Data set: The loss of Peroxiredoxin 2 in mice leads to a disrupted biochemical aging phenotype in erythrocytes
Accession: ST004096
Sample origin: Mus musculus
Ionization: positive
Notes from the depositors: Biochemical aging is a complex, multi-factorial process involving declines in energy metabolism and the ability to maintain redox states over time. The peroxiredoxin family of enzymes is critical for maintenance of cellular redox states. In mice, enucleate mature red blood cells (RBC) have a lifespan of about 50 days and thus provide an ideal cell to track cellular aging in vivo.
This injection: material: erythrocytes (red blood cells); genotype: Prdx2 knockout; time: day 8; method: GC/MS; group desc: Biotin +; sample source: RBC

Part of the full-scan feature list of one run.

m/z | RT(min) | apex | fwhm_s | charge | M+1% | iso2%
221.3 | 14.71 | 5.5e5 | 2 | - | - | -
112.2 | 14.71 | 5.4e5 | 2 | - | - | -
167.2 | 14.71 | 5.2e5 | 2 | - | - | -
166.2 | 14.71 | 5.1e5 | 2 | - | - | -
99.1 | 14.71 | 4.7e5 | 2 | - | - | -
138.2 | 14.71 | 4.2e5 | 2 | - | - | -
190.2 | 14.71 | 4.1e5 | 2 | - | - | -
98.2 | 14.71 | 3.6e5 | 2 | - | - | -
302.3 | 14.71 | 3.6e5 | 2 | - | - | -
178.3 | 14.71 | 3.4e5 | 2 | - | - | -
192.2 | 14.71 | 3.3e5 | 3 | - | - | -
218.3 | 14.72 | 6.1e5 | 2 | - | - | -
176.2 | 14.72 | 3.8e5 | 2 | - | - | -
280.7 | 14.72 | 3.4e5 | 1 | - | - | -
328.3 | 14.72 | 4.5e6 | 1 | - | - | -
123.1 | 14.72 | 2.0e6 | 2 | - | - | -
327.2 | 14.72 | 1.6e6 | 1 | - | - | -
148.2 | 14.72 | 1.3e6 | 2 | - | - | -
219.3 | 14.72 | 1.3e6 | 2 | - | - | -
233.3 | 14.72 | 1.2e6 | 2 | 1 | 22 | 25
443.4 | 14.72 | 1.2e6 | 1 | 1 | 19 | 14
137.2 | 14.72 | 1.0e6 | 2 | - | - | -
246.4 | 14.72 | 8.6e5 | 2 | - | - | -
110.1 | 14.72 | 8.4e5 | 2 | - | - | -
206.3 | 14.72 | 7.4e5 | 2 | - | - | -
72.1 | 14.72 | 7.0e5 | 2 | - | - | -
179.2 | 14.72 | 5.9e5 | 2 | - | - | -
204.3 | 14.72 | 5.5e5 | 2 | - | - | -
172.2 | 14.72 | 5.4e5 | 1 | - | - | -
181.2 | 14.72 | 5.0e5 | 2 | - | - | -
325.8 | 14.72 | 4.9e5 | 2 | - | - | -
141.2 | 14.72 | 4.8e5 | 1 | - | - | -
216.3 | 14.72 | 4.3e5 | 2 | - | - | -
325.0 | 14.72 | 4.0e5 | 2 | - | - | -
351.8 | 14.72 | 3.5e5 | 1 | - | - | -
188.3 | 14.72 | 3.2e5 | 2 | - | - | -
314.3 | 14.72 | 3.0e5 | 1 | 1 | 23 | -
456.3 | 14.72 | 3.0e5 | 1 | - | - | -
129.0 | 14.72 | 2.6e7 | 1 | 1 | 17 | -
73.0 | 14.72 | 1.7e7 | 1 | - | - | -
329.4 | 14.72 | 1.6e7 | 1 | 1 | 24 | 4
75.0 | 14.72 | 9.1e6 | 1 | - | - | -
368.4 | 14.72 | 8.4e6 | 1 | 1 | 31 | 5
95.1 | 14.72 | 7.8e6 | 1 | 1 | 15 | 23
121.1 | 14.72 | 6.4e6 | 1 | - | - | -
81.1 | 14.72 | 6.4e6 | 1 | - | - | -
119.1 | 14.72 | 6.3e6 | 1 | - | - | -
55.1 | 14.72 | 5.9e6 | 1 | - | - | -
57.1 | 14.72 | 5.8e6 | 1 | 1 | 7 | 6
145.2 | 14.72 | 5.7e6 | 1 | - | - | -
353.3 | 14.72 | 5.4e6 | 1 | 1 | 32 | 5
107.1 | 14.72 | 5.3e6 | 1 | - | - | -
69.1 | 14.72 | 5.0e6 | 1 | - | - | -
71.1 | 14.72 | 4.8e6 | 1 | - | - | -
93.1 | 14.72 | 4.7e6 | 1 | - | - | -
105.1 | 14.72 | 4.6e6 | 1 | - | - | -
159.2 | 14.72 | 4.2e6 | 1 | - | - | -
120.1 | 14.72 | 4.1e6 | 1 | - | - | -
147.1 | 14.72 | 4.1e6 | 1 | - | - | -
133.1 | 14.72 | 4.0e6 | 1 | - | - | -
91.1 | 14.72 | 4.0e6 | 1 | - | - | -
109.1 | 14.72 | 3.9e6 | 1 | - | - | -
161.2 | 14.72 | 3.5e6 | 1 | - | - | -
79.1 | 14.72 | 3.4e6 | 1 | - | - | -
135.1 | 14.72 | 3.4e6 | 1 | - | - | -
67.1 | 14.72 | 3.2e6 | 1 | - | - | -
143.2 | 14.72 | 3.2e6 | 1 | - | - | -
213.2 | 14.72 | 3.1e6 | 1 | - | - | -
83.1 | 14.72 | 2.9e6 | 1 | - | - | -
247.3 | 14.72 | 2.8e6 | 2 | 1 | 27 | 7
458.4 | 14.72 | 2.7e6 | 1 | 1 | 33 | 11
160.2 | 14.72 | 2.7e6 | 1 | - | - | -
74.1 | 14.72 | 2.6e6 | 1 | - | - | -
255.3 | 14.72 | 2.5e6 | 1 | 1 | 24 | 11
146.2 | 14.72 | 2.3e6 | 1 | - | - | -
117.1 | 14.72 | 2.1e6 | 1 | - | - | -
149.2 | 14.72 | 2.1e6 | 2 | - | - | -
132.1 | 14.72 | 2.0e6 | 2 | - | - | -
173.1 | 14.72 | 2.0e6 | 1 | - | - | -
163.2 | 14.72 | 1.9e6 | 2 | - | - | -
128.1 | 14.72 | 1.8e6 | 2 | - | - | -
275.4 | 14.72 | 1.8e6 | 1 | 1 | 24 | -
144.2 | 14.72 | 1.8e6 | 1 | - | - | -
203.2 | 14.72 | 1.6e6 | 1 | - | - | -
134.2 | 14.72 | 1.6e6 | 2 | - | - | -
77.1 | 14.72 | 1.6e6 | 1 | - | - | -
108.1 | 14.72 | 1.5e6 | 2 | - | - | -
106.2 | 14.72 | 1.5e6 | 1 | - | - | -
217.2 | 14.72 | 1.5e6 | 1 | - | - | -
215.3 | 14.72 | 1.5e6 | 1 | - | - | -
118.1 | 14.72 | 1.5e6 | 1 | - | - | -
94.1 | 14.72 | 1.4e6 | 2 | - | - | -
175.2 | 14.72 | 1.4e6 | 1 | - | - | -
111.1 | 14.72 | 1.4e6 | 2 | - | - | -
158.2 | 14.72 | 1.4e6 | 1 | - | - | -
122.2 | 14.72 | 1.3e6 | 2 | - | - | -
199.2 | 14.72 | 1.3e6 | 1 | - | - | -
157.2 | 14.72 | 1.3e6 | 1 | - | - | -
326.4 | 14.72 | 1.2e6 | 1 | - | - | -
177.2 | 14.72 | 1.2e6 | 2 | - | - | -
